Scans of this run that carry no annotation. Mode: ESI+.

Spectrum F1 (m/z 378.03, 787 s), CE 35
tall [>20%]: 309.94

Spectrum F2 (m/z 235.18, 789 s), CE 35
tall [>20%]: 86.11

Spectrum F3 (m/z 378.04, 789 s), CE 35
tall [>20%]: 309.99

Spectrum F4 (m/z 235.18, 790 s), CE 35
tall [>20%]: 86.11

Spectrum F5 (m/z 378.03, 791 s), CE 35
tall [>20%]: 309.99

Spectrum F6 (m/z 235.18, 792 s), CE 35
tall [>20%]: 86.13

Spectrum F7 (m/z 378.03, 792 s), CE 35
tall [>20%]: 310.00

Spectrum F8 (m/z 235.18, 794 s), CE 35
tall [>20%]: 86.10

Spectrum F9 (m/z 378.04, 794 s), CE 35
tall [>20%]: 310.00

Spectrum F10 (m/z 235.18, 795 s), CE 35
tall [>20%]: 86.13

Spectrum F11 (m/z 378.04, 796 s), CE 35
tall [>20%]: 309.98

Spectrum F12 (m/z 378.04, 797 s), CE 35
tall [>20%]: 309.95

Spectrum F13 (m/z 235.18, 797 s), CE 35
tall [>20%]: 86.12

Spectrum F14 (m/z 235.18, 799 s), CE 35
tall [>20%]: 86.11

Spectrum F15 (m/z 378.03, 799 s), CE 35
tall [>20%]: 309.95

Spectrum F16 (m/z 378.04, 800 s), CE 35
tall [>20%]: 309.97

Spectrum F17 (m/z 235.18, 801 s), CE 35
tall [>20%]: 86.10

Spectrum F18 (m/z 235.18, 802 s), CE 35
tall [>20%]: 86.12

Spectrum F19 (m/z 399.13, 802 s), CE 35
tall [>20%]: 381.19
short [<5%]: 185.10, 237.16, 384.17, 203.15, 251.28, 389.73, 382.33

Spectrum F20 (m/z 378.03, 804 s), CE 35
tall [>20%]: 309.99

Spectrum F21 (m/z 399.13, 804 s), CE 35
tall [>20%]: 381.14
medium [5-20%]: 237.11
short [<5%]: 366.20, 330.93, 384.22, 382.24, 353.09, 185.13, 355.22, 251.19

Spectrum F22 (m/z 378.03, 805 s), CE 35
tall [>20%]: 309.97

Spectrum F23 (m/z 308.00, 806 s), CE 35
tall [>20%]: 280.02, 244.07, 265.98, 202.11
medium [5-20%]: 245.06, 209.09, 208.07, 175.02
short [<5%]: 180.13, 238.05

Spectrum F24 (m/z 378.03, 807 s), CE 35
tall [>20%]: 309.98

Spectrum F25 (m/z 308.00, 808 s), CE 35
tall [>20%]: 280.03, 244.06, 265.97, 202.00
medium [5-20%]: 245.11, 209.10, 175.07, 208.07
short [<5%]: 180.07, 238.00

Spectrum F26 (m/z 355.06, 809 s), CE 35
tall [>20%]: 185.05
medium [5-20%]: 193.06

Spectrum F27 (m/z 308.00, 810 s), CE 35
tall [>20%]: 279.99, 244.05, 265.94, 201.97
medium [5-20%]: 245.07, 209.12, 175.01, 208.08
short [<5%]: 180.07, 238.02

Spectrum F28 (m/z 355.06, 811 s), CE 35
tall [>20%]: 185.12
short [<5%]: 193.07

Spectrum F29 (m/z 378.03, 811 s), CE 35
tall [>20%]: 309.97

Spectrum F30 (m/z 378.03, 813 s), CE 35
tall [>20%]: 309.97

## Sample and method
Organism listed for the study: Hevea brasiliensis
Mass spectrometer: LTQ-FT (Thermo Fisher Scientific)
Sample: isolate: KDRI2022_MSR1_SSP002; organism: Hevea brasiliensis; tissue: leaf
Study: Hevea brasiliensis leaf metabolite analysis
Accession: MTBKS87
